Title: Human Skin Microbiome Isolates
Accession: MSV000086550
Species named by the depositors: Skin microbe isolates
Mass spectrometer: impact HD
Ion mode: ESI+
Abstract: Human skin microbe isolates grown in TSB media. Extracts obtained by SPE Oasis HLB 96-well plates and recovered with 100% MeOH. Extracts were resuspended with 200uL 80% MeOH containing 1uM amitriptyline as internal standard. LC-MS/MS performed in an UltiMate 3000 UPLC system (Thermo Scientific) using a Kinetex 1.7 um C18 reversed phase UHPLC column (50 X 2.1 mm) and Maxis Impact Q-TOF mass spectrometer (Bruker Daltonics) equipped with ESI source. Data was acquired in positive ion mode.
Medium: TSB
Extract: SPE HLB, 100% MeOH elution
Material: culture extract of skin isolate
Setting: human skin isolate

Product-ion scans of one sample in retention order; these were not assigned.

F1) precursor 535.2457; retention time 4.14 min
mz        INTENSITY
116.040   12
215.121   10
229.139   9
230.141   10
266.117   13
513.241   9
521.242   15
526.235   15
526.734   12
535.245   100

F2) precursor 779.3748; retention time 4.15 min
mz        INTENSITY
198.103   4
226.101   10
229.137   8
280.131   63
281.134   13
308.127   100
309.131   19
355.152   8
472.236   18
473.236   6

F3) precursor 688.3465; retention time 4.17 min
mz        INTENSITY
183.128   38
211.126   35
229.139   8
268.057   8
326.198   21
335.140   100
336.144   17
363.137   47
364.138   11
460.193   11

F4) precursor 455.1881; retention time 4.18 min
mz        INTENSITY
130.974   10
167.039   7
185.050   30
212.063   8
213.048   27
280.131   100
281.134   22
296.091   24
297.091   7
308.123   7

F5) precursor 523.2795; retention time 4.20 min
mz        INTENSITY
136.049   96
198.202   100
199.089   20
199.205   23
227.084   33
233.077   19
250.104   16
278.100   19
296.111   12
397.169   12

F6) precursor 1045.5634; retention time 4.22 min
mz        INTENSITY
227.086   11
1009.543  13
1010.535  20
1011.513  40
1012.516  20
1027.554  25
1028.539  76
1029.539  36
1030.544  12
1045.563  100

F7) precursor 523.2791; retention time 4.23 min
mz        INTENSITY
136.049   70
198.202   100
199.089   14
199.206   21
227.086   18
233.075   16
278.101   19
296.110   11
314.122   13
397.166   14

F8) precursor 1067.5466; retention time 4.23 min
mz        INTENSITY
542.254   33
542.753   18
543.254   7
1011.507  2
1028.540  5
1029.540  2
1039.479  3
1045.563  7
1046.567  3
1067.545  100

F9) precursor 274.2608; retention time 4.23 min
mz        INTENSITY
88.042    7
102.059   4
106.056   10
117.041   2
148.989   4
212.221   2
230.231   3
256.249   20
257.255   2
274.260   100

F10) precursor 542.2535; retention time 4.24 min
mz        INTENSITY
511.237   5
511.735   5
520.240   11
520.739   6
528.254   6
528.755   5
533.247   17
533.747   12
534.246   4
542.253   100

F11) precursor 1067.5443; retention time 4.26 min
mz        INTENSITY
211.124   3
215.122   3
229.139   4
542.251   10
542.752   4
543.247   4
1067.544  100

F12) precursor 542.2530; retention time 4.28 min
mz        INTENSITY
229.136   10
266.111   11
280.133   17
520.241   13
527.755   7
528.754   10
533.249   16
533.753   15
534.243   10
542.252   100
